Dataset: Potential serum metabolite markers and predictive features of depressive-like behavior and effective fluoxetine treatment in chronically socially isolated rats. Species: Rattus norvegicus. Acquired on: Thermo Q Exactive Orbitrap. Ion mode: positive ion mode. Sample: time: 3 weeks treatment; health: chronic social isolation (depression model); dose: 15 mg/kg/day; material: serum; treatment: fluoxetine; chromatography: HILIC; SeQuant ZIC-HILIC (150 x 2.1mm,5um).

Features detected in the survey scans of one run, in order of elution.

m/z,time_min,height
163.1113,0.98,1.0e5
209.1169,0.98,9.5e4
171.1375,0.98,9.3e4
74.0599,1.04,1.6e6
195.1223,1.04,1.5e6
300.2010,1.04,1.2e6
84.0572,1.04,1.0e6
114.0911,1.04,1.0e6
344.2270,1.04,6.1e5
874.7814,1.04,4.9e5
139.1114,1.04,4.5e5
177.0905,1.04,4.2e5
226.1431,1.04,4.2e5
306.2053,1.04,3.3e5
125.0958,1.04,3.0e5
170.1171,1.04,2.7e5
848.7658,1.04,2.1e5
67.0417,1.04,2.0e5
128.1067,1.04,1.9e5
101.0707,1.04,1.6e5
898.7821,1.04,1.5e5
196.1326,1.04,1.4e5
166.0858,1.04,9.8e4
251.1845,1.04,9.5e4
115.0751,1.04,8.3e4
208.1326,1.09,3.0e5
627.5330,1.09,3.0e5
151.0962,1.09,2.8e5
876.7964,1.09,2.7e5
461.3976,1.09,1.8e5
192.1378,1.09,1.7e5
222.1483,1.09,1.5e5
223.1687,1.15,1.1e6
167.1175,1.15,4.2e5
222.0673,1.15,3.8e5
169.1331,1.15,3.3e5
205.0411,1.15,1.7e5
153.0655,1.15,1.4e5
137.0706,1.15,1.1e5
108.0805,1.15,7.9e4
110.0962,1.15,3.4e4
183.1010,1.27,6.4e5
301.2150,1.27,3.3e5
386.1351,1.27,2.5e5
111.0550,1.27,2.4e5
151.0861,1.27,2.1e5
158.0960,1.27,1.1e5
100.0391,1.27,4.7e4
120.0440,1.33,6.1e5
138.0545,1.33,3.8e5
335.2203,1.33,2.5e5
147.0629,1.33,1.8e5
333.2049,1.33,1.2e5
228.1586,1.33,1.2e5
235.1319,1.33,2.5e4
240.1584,1.38,1.2e6
196.0963,1.38,9.0e5
244.1534,1.38,8.9e5
252.1584,1.38,6.2e5
200.1275,1.38,4.7e5
230.1379,1.38,4.4e5
351.2152,1.38,4.2e5
154.0494,1.38,4.0e5
120.0804,1.38,3.7e5
200.0911,1.38,3.5e5
270.1688,1.38,3.3e5
223.0514,1.38,3.2e5
214.1430,1.38,3.2e5
174.1119,1.38,2.7e5
168.1014,1.38,2.6e5
208.0962,1.38,2.6e5
227.1381,1.38,2.2e5
341.2097,1.38,2.2e5
282.1687,1.38,2.2e5
154.0858,1.38,2.1e5
235.1684,1.38,1.9e5
224.1273,1.38,1.9e5
228.1223,1.38,1.8e5
296.1846,1.38,1.8e5
165.0906,1.38,1.7e5
267.1699,1.38,1.7e5
222.1120,1.38,1.6e5
272.1481,1.38,1.6e5
180.1014,1.38,1.6e5
242.1377,1.38,1.5e5
117.0695,1.38,1.5e5
254.1740,1.38,1.4e5
214.1068,1.38,1.3e5
206.1170,1.38,1.2e5
226.1066,1.38,1.2e5
202.1431,1.38,1.1e5
216.1224,1.38,1.1e5
266.1376,1.38,1.0e5
286.1636,1.38,1.0e5
237.1225,1.38,9.9e4
155.0698,1.38,8.4e4
151.1113,1.38,7.3e4
145.1007,1.38,6.4e4
184.1327,1.38,6.3e4
154.1221,1.38,6.0e4
147.0547,1.38,5.9e4
221.1528,1.38,5.8e4
255.1580,1.38,5.1e4
193.1216,1.38,4.4e4
181.0853,1.38,4.2e4
140.1066,1.44,8.4e5
195.1222,1.44,6.8e5
158.1171,1.44,3.2e5
151.0961,1.44,3.1e5
184.0964,1.44,2.7e5
563.2633,1.44,2.4e5
187.0783,1.44,2.0e5
168.1226,1.44,2.0e5
212.1486,1.44,1.5e5
162.0909,1.44,1.3e5
239.1480,1.49,1.4e6
146.9799,1.49,8.3e5
297.1435,1.49,7.0e5
256.1745,1.49,6.8e5
235.1069,1.49,6.2e5
226.1430,1.49,3.7e5
300.1795,1.49,8.5e4
103.9549,1.49,5.9e4
136.0212,1.49,2.4e4
101.0788,1.55,1.6e6
60.0445,1.55,1.2e6
300.2006,1.55,1.0e6
89.0707,1.55,8.3e5
158.0808,1.55,7.8e5
194.0807,1.55,7.3e5
186.1119,1.55,7.1e5
141.1019,1.55,5.9e5
146.0808,1.55,4.8e5
285.0746,1.55,4.6e5
155.0811,1.55,4.1e5
160.0964,1.55,4.1e5
172.0963,1.55,3.9e5
119.0601,1.55,3.9e5
212.1275,1.55,3.3e5
152.0702,1.55,3.3e5
125.0706,1.55,3.3e5
255.1118,1.55,2.9e5
144.1015,1.55,2.9e5
164.0701,1.55,2.8e5
198.1119,1.55,2.7e5
188.0701,1.55,2.7e5
812.6932,1.55,2.5e5
211.1072,1.55,2.3e5
101.0707,1.55,2.3e5
183.1124,1.55,2.0e5
220.0961,1.55,1.9e5
197.0915,1.55,1.9e5
140.0702,1.55,1.9e5
142.0859,1.55,1.8e5
125.0957,1.55,1.7e5
181.0966,1.55,1.7e5
136.0753,1.55,1.7e5
274.1638,1.55,1.6e5
130.0496,1.55,1.6e5
367.2107,1.55,1.4e5
167.0810,1.55,1.2e5
206.0807,1.55,1.1e5
251.1382,1.55,1.1e5
144.0652,1.55,8.7e4
79.0414,1.55,5.8e4
288.1796,1.55,5.7e4
127.0389,1.55,5.6e4
391.2097,1.55,5.4e4
82.0525,1.55,4.8e4
100.1118,1.55,4.4e4
150.0545,1.55,4.4e4
83.0478,1.55,3.9e4
111.0551,1.60,1.6e6
355.2620,1.60,1.6e6
130.0648,1.60,1.4e6
162.0545,1.60,1.4e6
373.2725,1.60,1.3e6
118.0859,1.60,9.3e5
247.1069,1.60,6.4e5
169.0967,1.60,5.5e5
83.0575,1.60,4.7e5
141.0655,1.60,2.5e5
170.0807,1.60,1.5e5
188.0913,1.60,1.5e5
301.1172,1.60,1.4e5
148.0752,1.60,1.2e5
112.0754,1.60,1.2e5
208.1327,1.60,1.2e5
76.0392,1.60,1.1e5
205.0966,1.60,8.0e4
84.0659,1.60,7.9e4
132.0803,1.60,7.8e4
282.1327,1.60,7.6e4
122.0837,1.60,7.6e4
93.0445,1.60,5.2e4
219.1122,1.65,1.4e6
177.0646,1.65,1.2e6
132.0652,1.65,8.8e5
128.1066,1.65,4.2e5
225.1226,1.65,3.8e5
110.0598,1.65,3.7e5
189.0939,1.65,3.6e5
79.0210,1.65,3.5e5
213.1227,1.65,3.4e5
128.0702,1.65,3.3e5
174.1120,1.65,2.1e5
114.0547,1.65,1.7e5
182.0808,1.65,1.2e5
205.0637,1.65,7.7e4
83.0676,1.65,6.9e4
135.0913,1.65,6.7e4
200.1640,1.65,2.5e4
304.1742,1.65,2.3e4
239.1383,1.71,1.5e6
104.0703,1.71,5.2e5
134.0961,1.71,3.1e5
601.2640,1.71,2.4e5
151.0862,1.71,1.9e5
204.0684,1.71,1.3e5
197.1279,1.71,8.4e4
384.3456,1.71,5.0e4
109.0713,1.71,2.6e4
139.0499,1.76,1.5e6
202.1068,1.76,8.1e5
184.0963,1.76,6.0e5
126.0910,1.76,3.5e5
432.2788,1.76,3.0e5
246.1327,1.76,2.6e5
96.0441,1.76,2.1e5
299.1379,1.76,2.1e5
171.1124,1.76,2.0e5
147.0913,1.76,4.9e4
294.2266,1.76,3.1e4
131.0893,1.76,2.8e4
178.0891,1.82,4.1e5
114.0911,1.82,4.1e5
178.0628,1.82,2.6e5
126.0182,1.82,2.6e5
135.0550,1.82,2.2e5
175.0474,1.82,2.0e5
269.0945,1.82,1.8e5
133.0758,1.82,1.8e5
157.0968,1.82,1.1e5
121.0758,1.82,1.0e5
80.0494,1.82,8.6e4
141.1131,1.82,4.2e4
245.1489,1.87,6.3e5
255.0644,1.87,3.1e5
278.2106,1.87,1.1e5
83.0515,1.87,8.5e4
104.1067,1.92,1.2e6
61.0397,1.92,7.9e5
475.3338,1.92,3.7e5
243.1010,1.92,3.6e5
204.1049,1.92,2.9e5
476.3047,1.92,1.9e5
102.0547,1.92,1.8e5
340.0837,1.92,1.7e5
107.0601,1.92,5.0e4
144.9818,1.98,1.4e6
127.0498,1.98,7.9e5
84.0572,1.98,6.4e5
74.0963,1.98,4.0e5
173.1280,1.98,2.9e5
199.1071,1.98,2.0e5
366.3353,1.98,1.9e5
214.1069,1.98,1.2e5
368.3511,1.98,1.1e5
256.2992,1.98,7.2e4
224.0716,2.04,1.3e6
408.2033,2.04,1.1e6
60.0445,2.04,5.1e5
224.0684,2.04,4.8e5
221.1097,2.04,4.6e5
141.0098,2.04,4.2e5
64.0158,2.04,4.0e5
125.1070,2.04,4.0e5
207.0465,2.04,3.8e5
207.0486,2.04,3.3e5
143.1175,2.04,1.9e5
155.0810,2.04,1.7e5
72.1626,2.04,1.6e5
144.0930,2.04,1.6e5
116.0614,2.04,1.6e5
226.0651,2.04,1.5e5
130.0773,2.04,1.5e5
166.0342,2.04,1.3e5
127.0943,2.04,1.1e5
66.0338,2.04,9.0e4
166.0317,2.04,7.8e4
138.0095,2.04,6.1e4
542.8221,2.04,6.0e4
77.0374,2.04,6.0e4
127.0534,2.04,5.2e4
179.0437,2.04,5.2e4
171.0799,2.04,4.8e4
143.0725,2.04,4.0e4
126.0151,2.04,2.9e4
163.0305,2.09,1.5e6
189.0461,2.09,1.4e6
165.0461,2.09,7.4e5
164.0735,2.09,7.3e5
128.0617,2.09,5.8e5
140.0258,2.09,4.3e5
138.9942,2.09,3.9e5
129.0695,2.09,3.6e5
115.0539,2.09,3.5e5
154.0772,2.09,2.6e5
143.0852,2.09,1.9e5
177.0461,2.09,1.8e5
168.0803,2.09,1.8e5
390.1487,2.09,1.7e5
128.0815,2.09,1.6e5
225.0746,2.09,1.5e5
371.1172,2.09,1.5e5
180.1013,2.09,1.4e5
520.3310,2.09,1.3e5
285.0970,2.09,1.3e5
209.0433,2.09,1.2e5
250.0796,2.09,1.1e5
178.0414,2.09,1.0e5
155.1175,2.09,9.6e4
284.3302,2.09,9.3e4
144.0565,2.09,7.5e4
154.0727,2.09,7.1e4
542.8436,2.09,4.7e4
137.0142,2.09,4.7e4
67.0540,2.09,4.5e4
67.0291,2.09,3.8e4
136.0615,2.14,4.7e5
170.0807,2.14,3.2e5
167.0732,2.14,2.5e5
251.1020,2.14,1.6e5
152.0257,2.14,1.3e5
224.0462,2.14,1.2e5
114.0102,2.14,8.1e4
224.1157,2.14,8.0e4
83.0398,2.14,6.3e4
88.1118,2.14,5.9e4
89.0376,2.14,5.5e4
106.0523,2.14,4.9e4
168.1014,2.14,4.7e4
200.1279,2.14,3.1e4
182.0088,2.14,2.7e4
165.0098,2.20,1.1e6
534.1446,2.20,6.9e5
151.0305,2.20,5.5e5
90.0547,2.20,4.2e5
248.0829,2.20,3.8e5
689.3904,2.20,2.9e5
447.1581,2.20,2.7e5
224.0652,2.20,2.6e5
219.1735,2.20,2.1e5
143.0068,2.20,1.7e5
125.0101,2.20,1.7e5
142.0229,2.20,1.5e5
172.0878,2.20,1.5e5
142.0773,2.20,9.5e4
182.0362,2.20,8.8e4
226.0619,2.20,7.6e4
207.0409,2.20,6.0e4
167.0386,2.20,5.7e4
224.0115,2.20,3.9e4
83.0428,2.20,3.5e4
63.0223,2.20,2.7e4
225.0808,2.25,7.9e5
224.0922,2.25,7.6e5
84.0572,2.25,5.9e5
207.0676,2.25,2.4e5
227.0777,2.25,1.9e5
466.3149,2.25,1.5e5
129.0651,2.25,1.0e5
164.0372,2.25,9.2e4
141.0694,2.25,7.9e4
142.0647,2.25,7.4e4
101.0374,2.25,7.0e4
179.0254,2.25,6.3e4
223.0750,2.25,6.0e4
124.0998,2.25,4.1e4
168.0467,2.25,4.0e4
154.0227,2.25,3.3e4
98.9994,2.25,3.0e4
61.0398,2.30,7.8e5
83.0574,2.30,5.7e5
342.3355,2.30,3.1e5
366.3352,2.30,1.7e5
370.3664,2.30,1.6e5
226.1431,2.30,1.4e5
174.1273,2.30,1.4e5
83.0520,2.30,1.3e5
564.3579,2.30,1.3e5
390.3352,2.30,1.1e5
116.1067,2.30,7.1e4
246.0647,2.30,6.5e4
158.0808,2.30,6.1e4
118.1223,2.30,6.1e4
223.0519,2.30,5.9e4
122.0841,2.30,3.4e4
158.0960,2.30,3.2e4
134.0809,2.36,2.9e5
